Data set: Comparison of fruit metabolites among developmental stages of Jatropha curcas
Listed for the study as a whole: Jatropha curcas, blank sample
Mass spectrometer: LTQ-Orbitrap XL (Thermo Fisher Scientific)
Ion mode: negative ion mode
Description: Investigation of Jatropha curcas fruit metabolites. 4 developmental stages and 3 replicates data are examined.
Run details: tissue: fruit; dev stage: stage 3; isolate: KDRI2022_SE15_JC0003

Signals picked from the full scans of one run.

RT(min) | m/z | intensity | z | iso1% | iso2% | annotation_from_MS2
35.44 | 119.035 | 1.1e6 | - | - | - |
35.46 | 179.056 | 1.4e7 | - | - | - |
35.79 | 113.024 | 1.6e6 | - | - | - |
36.23 | 162.953 | 2.0e6 | - | - | - |
36.26 | 119.035 | 1.1e6 | - | - | - |
36.38 | 179.056 | 1.1e7 | - | - | - |
36.44 | 721.363 | 8.8e6 | 1 | 32 | 7 |
36.55 | 179.056 | 1.2e7 | - | - | - |
36.58 | 161.045 | 2.5e6 | - | - | - |
36.58 | 875.324 | 1.1e6 | - | - | - |
36.58 | 481.256 | 1.0e6 | 1 | 22 | 3 |
36.72 | 251.071 | 3.6e7 | 1 | 17 | 1 |
36.72 | 600.179 | 1.5e6 | 1 | 34 | 7 |
36.72 | 471.040 | 1.1e6 | 1 | 25 | 61 |
36.75 | 503.148 | 6.9e6 | 1 | 30 | 5 |
36.75 | 287.047 | 1.2e6 | 1 | 14 | 27 |
36.81 | 293.175 | 8.3e5 | 1 | 15 | - |
36.95 | 1114.596 | 3.2e6 | 1 | 58 | 17 |
36.98 | 985.456 | 5.0e6 | 1 | 47 | 58 |
37.01 | 765.486 | 5.5e7 | 1 | 41 | 9 |
37.01 | 811.492 | 3.1e7 | 1 | 42 | 9 |
37.01 | 721.461 | 5.0e6 | 1 | 33 | 7 |
37.06 | 721.442 | 1.1e6 | 1 | 20 | 10 |
37.12 | 801.463 | 6.2e6 | 1 | 34 | 24 |
37.12 | 828.482 | 1.7e6 | 1 | 35 | - |
37.15 | 721.364 | 1.9e6 | 1 | 35 | 9 |
37.30 | 568.070 | 9.7e5 | - | - | - |
37.33 | 162.953 | 1.9e6 | - | - | - |
37.39 | 160.956 | 3.1e6 | - | - | - |
37.47 | 528.164 | 7.9e5 | - | - | - |
37.50 | 179.056 | 1.2e7 | - | - | - |
37.50 | 161.045 | 2.4e6 | - | - | - |
37.53 | 101.024 | 1.7e6 | - | - | - |
37.88 | 474.261 | 1.1e7 | 1 | 24 | 2 |
38.09 | 348.101 | 5.3e6 | 1 | 16 | - |
38.09 | 160.956 | 3.3e6 | - | - | - |
38.12 | 179.056 | 1.0e7 | - | - | - |
38.12 | 875.324 | 1.1e6 | - | - | - |
38.21 | 518.251 | 3.5e6 | 1 | 21 | 3 |
38.32 | 179.056 | 9.7e6 | 1 | 0 | - |
38.53 | 119.035 | 9.9e5 | - | - | - |
38.56 | 474.261 | 9.4e5 | 1 | 25 | - |
38.59 | 723.379 | 1.7e6 | 1 | 35 | 8 |
38.62 | 113.024 | 1.4e6 | - | - | - |
38.68 | 179.056 | 9.1e6 | - | - | - |
38.68 | 101.024 | 1.6e6 | - | - | - |
38.76 | 593.271 | 1.6e7 | 1 | 28 | 4 |
38.82 | 445.235 | 2.4e6 | 1 | 21 | 3 |
38.88 | 160.956 | 3.1e6 | - | - | - |
39.05 | 179.056 | 9.7e6 | - | - | - |
39.17 | 179.056 | 9.9e6 | - | - | - |
39.44 | 162.953 | 2.2e6 | - | - | - |
39.52 | 309.206 | 2.3e6 | 1 | 17 | - |
39.67 | 220.959 | 3.8e6 | - | - | - |
39.73 | 162.953 | 2.3e6 | - | - | - |
39.73 | 1145.683 | 7.8e5 | - | - | - |
39.82 | 101.024 | 1.6e6 | - | - | - |
40.00 | 179.056 | 8.4e6 | - | - | - |
40.00 | 160.956 | 3.5e6 | - | - | - |
40.03 | 207.059 | 2.1e6 | 1 | 9 | - |
40.17 | 908.543 | 9.0e6 | 1 | 43 | 10 |
40.17 | 898.515 | 2.1e6 | 1 | 43 | 27 |
40.17 | 862.538 | 1.3e6 | 1 | 50 | 12 |
40.17 | 832.528 | 1.1e6 | 1 | 39 | 9 |
40.21 | 1211.647 | 8.4e5 | 1 | 67 | - |
40.33 | 160.956 | 3.2e6 | - | - | - |
40.50 | 476.277 | 1.2e7 | 1 | 22 | 3 |
40.64 | 562.313 | 1.0e7 | 1 | 27 | 3 |
40.64 | 160.956 | 3.2e6 | - | - | - |
40.79 | 559.310 | 5.9e6 | 1 | 24 | 4 |
40.94 | 179.056 | 6.7e6 | - | - | - |
41.14 | 160.956 | 3.3e6 | - | - | - |
41.17 | 483.271 | 1.4e7 | 1 | 22 | 2 |
41.28 | 520.266 | 2.3e6 | 1 | 25 | 3 |
41.31 | 476.277 | 1.2e6 | 1 | 22 | 3 |
41.34 | 577.267 | 2.3e6 | 1 | 24 | 4 |
41.42 | 559.311 | 1.6e6 | 1 | 28 | 5 |
41.48 | 179.056 | 7.8e6 | - | - | - |
41.63 | 160.956 | 3.5e6 | - | - | - |
41.75 | 179.056 | 7.5e6 | - | - | - |
41.77 | 293.211 | 1.5e6 | 1 | 17 | - |
41.89 | 160.956 | 3.5e6 | - | - | - |
42.07 | 160.956 | 3.5e6 | - | - | - |
42.10 | 207.059 | 2.1e6 | - | - | - |
42.42 | 485.274 | 8.4e5 | 1 | 28 | - |
42.45 | 595.287 | 1.1e7 | 1 | 28 | 4 |
42.66 | 179.056 | 6.1e6 | - | - | - |
42.83 | 179.056 | 6.6e6 | - | - | - |
43.01 | 485.274 | 9.1e5 | 1 | 22 | - |
43.13 | 179.056 | 5.3e6 | - | - | - |
43.78 | 160.956 | 3.8e6 | - | - | - |
43.93 | 160.956 | 3.9e6 | - | - | - |
43.95 | 162.953 | 2.6e6 | - | - | - |
44.43 | 749.531 | 1.4e6 | - | - | - |
44.57 | 162.953 | 2.3e6 | - | - | - |
44.84 | 179.056 | 3.8e6 | - | - | - |
44.93 | 409.235 | 1.3e6 | - | - | - |
45.02 | 160.956 | 3.6e6 | - | - | - |
45.10 | 564.329 | 7.1e6 | 1 | 27 | 4 |
45.43 | 160.956 | 4.1e6 | - | - | - |
45.43 | 162.953 | 2.8e6 | - | - | - |
45.43 | 505.255 | 8.3e5 | 1 | 20 | 4 |
45.72 | 265.147 | 2.1e6 | 1 | 12 | 4 |
45.93 | 179.056 | 2.8e6 | - | - | - |
45.93 | 719.484 | 8.7e5 | 1 | 40 | - |
45.96 | 160.956 | 4.0e6 | - | - | - |
46.16 | 162.953 | 2.5e6 | - | - | - |
46.28 | 162.953 | 2.4e6 | - | - | - |
46.31 | 160.956 | 3.8e6 | - | - | - |
46.51 | 780.328 | 1.8e6 | 1 | 35 | 9 |
46.54 | 431.219 | 2.0e7 | 1 | 21 | 2 |
46.54 | 863.445 | 2.0e6 | 1 | 42 | 11 |
46.54 | 152.996 | 1.7e6 | 1 | 4 | - |
46.98 | 160.956 | 3.7e6 | - | - | - |
47.24 | 162.953 | 2.5e6 | - | - | - |
47.65 | 697.210 | 1.6e6 | - | - | - |
47.86 | 162.953 | 2.6e6 | - | - | - |
48.04 | 160.956 | 4.0e6 | - | - | - | C6H3Cl2O-
48.24 | 162.953 | 2.8e6 | - | - | - |
48.63 | 160.956 | 3.8e6 | - | - | - |
49.01 | 162.953 | 2.7e6 | - | - | - |
49.21 | 555.282 | 1.5e6 | 1 | 27 | 5 |
49.36 | 160.956 | 4.2e6 | - | - | - |
49.51 | 162.953 | 2.7e6 | - | - | - |
49.60 | 309.173 | 1.4e6 | 1 | 13 | - |
50.37 | 218.962 | 6.5e6 | 1 | 8 | 65 |
50.37 | 160.956 | 5.5e6 | 1 | 5 | 65 |
50.97 | 160.956 | 4.1e6 | - | - | - |
50.97 | 1178.427 | 1.7e6 | - | - | - |
51.15 | 162.953 | 2.5e6 | - | - | - |
51.24 | 353.199 | 7.6e5 | 1 | 17 | 4 |
51.27 | 160.956 | 3.9e6 | - | - | - |
51.51 | 1179.430 | 9.8e5 | 1 | 36 | - |
51.57 | 160.956 | 3.9e6 | - | - | - |
52.15 | 162.953 | 2.7e6 | - | - | - |
52.54 | 160.956 | 3.8e6 | - | - | - |
52.60 | 677.548 | 3.9e6 | 1 | 38 | 34 |
52.60 | 751.566 | 2.2e6 | 1 | 46 | 33 |
52.60 | 861.540 | 1.6e6 | - | - | - |
52.63 | 990.680 | 3.1e6 | - | - | - |
52.69 | 863.536 | 1.0e6 | 1 | 57 | 19 |
52.78 | 160.956 | 3.7e6 | - | - | - |
53.75 | 160.956 | 3.6e6 | - | - | - |
54.21 | 160.956 | 3.8e6 | - | - | - |
54.72 | 991.683 | 2.0e6 | - | - | - |
54.84 | 160.956 | 3.5e6 | - | - | - |
55.15 | 160.956 | 3.6e6 | - | - | - |
55.15 | 162.953 | 2.4e6 | - | - | - |
55.54 | 160.956 | 3.5e6 | - | - | - |
55.54 | 862.543 | 8.2e5 | - | - | - |
55.81 | 160.956 | 3.5e6 | - | - | - |
55.84 | 162.953 | 2.2e6 | - | - | - |
56.27 | 1065.701 | 9.6e5 | - | - | - |
56.81 | 1064.698 | 1.3e6 | - | - | - |
56.90 | 687.576 | 1.3e7 | 1 | 47 | 7 |
56.90 | 761.595 | 8.1e6 | 1 | 46 | 8 |
56.90 | 715.590 | 2.9e6 | 1 | 47 | 5 |
56.90 | 112.986 | 1.4e6 | - | - | - |
